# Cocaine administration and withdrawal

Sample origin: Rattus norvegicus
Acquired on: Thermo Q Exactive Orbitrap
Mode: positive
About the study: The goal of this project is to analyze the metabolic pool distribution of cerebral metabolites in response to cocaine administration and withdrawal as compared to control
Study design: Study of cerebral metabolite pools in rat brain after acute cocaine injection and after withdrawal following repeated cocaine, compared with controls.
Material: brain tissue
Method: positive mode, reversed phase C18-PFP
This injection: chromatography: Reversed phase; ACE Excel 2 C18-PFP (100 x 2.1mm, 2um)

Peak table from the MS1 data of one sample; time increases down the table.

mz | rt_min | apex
523.4 | 5.98 | 3.9e4
716.1 | 5.98 | 3.8e4
649.3 | 5.98 | 3.5e4
479.5 | 5.98 | 3.5e4
872.0 | 5.98 | 3.4e4
673.8 | 5.98 | 3.4e4
536.2 | 5.98 | 3.3e4
204.1 | 5.98 | 1.1e5
203.2 | 5.99 | 7.5e4
392.9 | 5.99 | 5.9e4
271.0 | 5.99 | 4.5e4
274.1 | 5.99 | 4.4e4
390.3 | 5.99 | 4.3e4
312.1 | 5.99 | 3.9e4
391.9 | 5.99 | 3.9e4
568.2 | 5.99 | 3.5e4
546.7 | 5.99 | 3.4e4
377.0 | 5.99 | 3.3e4
622.2 | 5.99 | 3.2e4
176.1 | 6.00 | 1.2e5
391.0 | 6.00 | 5.7e4
268.2 | 6.00 | 5.0e4
288.1 | 6.00 | 4.5e4
260.3 | 6.00 | 4.1e4
312.9 | 6.00 | 4.1e4
549.3 | 6.00 | 3.9e4
354.4 | 6.00 | 3.7e4
383.0 | 6.00 | 3.6e4
424.5 | 6.00 | 3.6e4
316.0 | 6.00 | 3.4e4
256.8 | 6.00 | 1.2e5
334.8 | 6.00 | 7.3e4
242.8 | 6.00 | 6.0e4
262.8 | 6.00 | 5.3e4
314.8 | 6.00 | 5.0e4
279.2 | 6.00 | 4.7e4
273.0 | 6.00 | 4.4e4
249.1 | 6.00 | 3.8e4
384.9 | 6.00 | 3.7e4
129.2 | 6.00 | 3.6e4
301.1 | 6.00 | 3.4e4
286.9 | 6.00 | 3.3e4
318.7 | 6.00 | 3.2e4
288.8 | 6.01 | 9.2e4
274.9 | 6.01 | 5.4e4
256.2 | 6.01 | 5.2e4
535.4 | 6.01 | 3.6e4
200.1 | 6.01 | 3.3e4
356.4 | 6.02 | 3.5e4
612.2 | 6.02 | 7.2e4
728.3 | 6.02 | 3.9e4
255.0 | 6.02 | 3.5e4
660.3 | 6.04 | 1.1e5
104.2 | 6.04 | 5.7e4
96.3 | 6.04 | 4.0e4
282.6 | 6.05 | 1.3e5
486.3 | 6.05 | 4.0e4
409.1 | 6.05 | 6.9e4
607.6 | 6.08 | 1.1e5
532.1 | 6.08 | 7.3e4
533.2 | 6.08 | 4.6e4
686.3 | 6.09 | 7.6e4
413.0 | 6.09 | 6.8e4
415.0 | 6.10 | 5.1e4
693.6 | 6.10 | 4.5e4
409.4 | 6.10 | 4.2e4
393.2 | 6.10 | 9.0e4
412.1 | 6.10 | 6.8e4
663.5 | 6.10 | 5.9e4
402.3 | 6.10 | 5.9e4
664.7 | 6.10 | 5.4e4
727.5 | 6.10 | 4.4e4
667.0 | 6.10 | 4.2e4
692.6 | 6.10 | 4.2e4
654.5 | 6.10 | 4.2e4
694.4 | 6.10 | 4.2e4
160.4 | 6.10 | 4.0e4
489.3 | 6.10 | 3.9e4
688.3 | 6.10 | 3.6e4
596.3 | 6.10 | 3.5e4
595.4 | 6.10 | 3.2e4
410.9 | 6.11 | 1.2e5
376.1 | 6.11 | 5.8e4
403.0 | 6.11 | 5.5e4
414.0 | 6.11 | 5.3e4
591.3 | 6.11 | 4.7e4
731.7 | 6.11 | 4.2e4
419.1 | 6.11 | 4.2e4
407.3 | 6.11 | 3.6e4
713.6 | 6.11 | 3.6e4
494.5 | 6.11 | 3.6e4
400.5 | 6.11 | 3.3e4
756.2 | 6.11 | 3.2e4
610.3 | 6.12 | 1.2e5
635.5 | 6.12 | 6.5e4
375.5 | 6.12 | 3.2e4
101.2 | 6.13 | 9.5e4
338.4 | 6.14 | 1.3e5
204.2 | 6.14 | 7.3e4
314.1 | 6.14 | 4.0e4
658.2 | 6.16 | 1.2e5
268.2 | 6.16 | 5.5e4
602.4 | 6.16 | 4.4e4
613.3 | 6.16 | 4.2e4
300.3 | 6.16 | 4.7e4
423.2 | 6.17 | 4.6e4
606.3 | 6.18 | 5.9e4
686.2 | 6.19 | 4.9e4
640.2 | 6.19 | 3.7e4
684.1 | 6.19 | 3.5e4
639.2 | 6.19 | 5.3e4
484.1 | 6.19 | 4.2e4
641.5 | 6.21 | 8.2e4
251.1 | 6.21 | 6.9e4
634.2 | 6.21 | 3.6e4
141.2 | 6.22 | 1.5e5
638.2 | 6.22 | 1.2e5
155.1 | 6.22 | 9.4e4
612.3 | 6.22 | 7.4e4
297.1 | 6.22 | 3.5e4
274.3 | 6.22 | 3.4e4
268.7 | 6.22 | 1.2e5
254.7 | 6.22 | 5.8e4
314.9 | 6.22 | 3.4e4
289.0 | 6.23 | 3.4e4
212.1 | 6.25 | 5.7e4
176.1 | 6.25 | 4.7e4
274.8 | 6.25 | 4.2e4
208.8 | 6.26 | 8.2e4
206.8 | 6.26 | 8.1e4
218.1 | 6.26 | 3.8e4
200.9 | 6.26 | 5.9e4
923.2 | 6.26 | 3.9e4
198.0 | 6.27 | 9.6e4
172.2 | 6.27 | 5.4e4
174.1 | 6.27 | 4.7e4
202.0 | 6.27 | 3.9e4
210.9 | 6.27 | 3.7e4
303.8 | 6.27 | 3.3e4
286.1 | 6.27 | 3.3e4
297.7 | 6.27 | 3.2e4
127.2 | 6.28 | 9.7e4
200.1 | 6.28 | 5.2e4
216.2 | 6.28 | 4.9e4
221.2 | 6.28 | 4.4e4
266.0 | 6.28 | 3.4e4
220.2 | 6.29 | 5.0e4
165.0 | 6.30 | 1.3e5
194.0 | 6.30 | 1.1e5
295.0 | 6.30 | 5.0e4
222.2 | 6.30 | 4.1e4
252.1 | 6.30 | 3.2e4
164.1 | 6.31 | 1.1e5
188.0 | 6.33 | 4.2e4
212.8 | 6.33 | 7.2e4
128.2 | 6.33 | 3.3e4
95.7 | 6.38 | 3.7e4
209.1 | 6.45 | 4.3e4
209.9 | 6.48 | 8.7e4
96.1 | 6.51 | 5.0e4
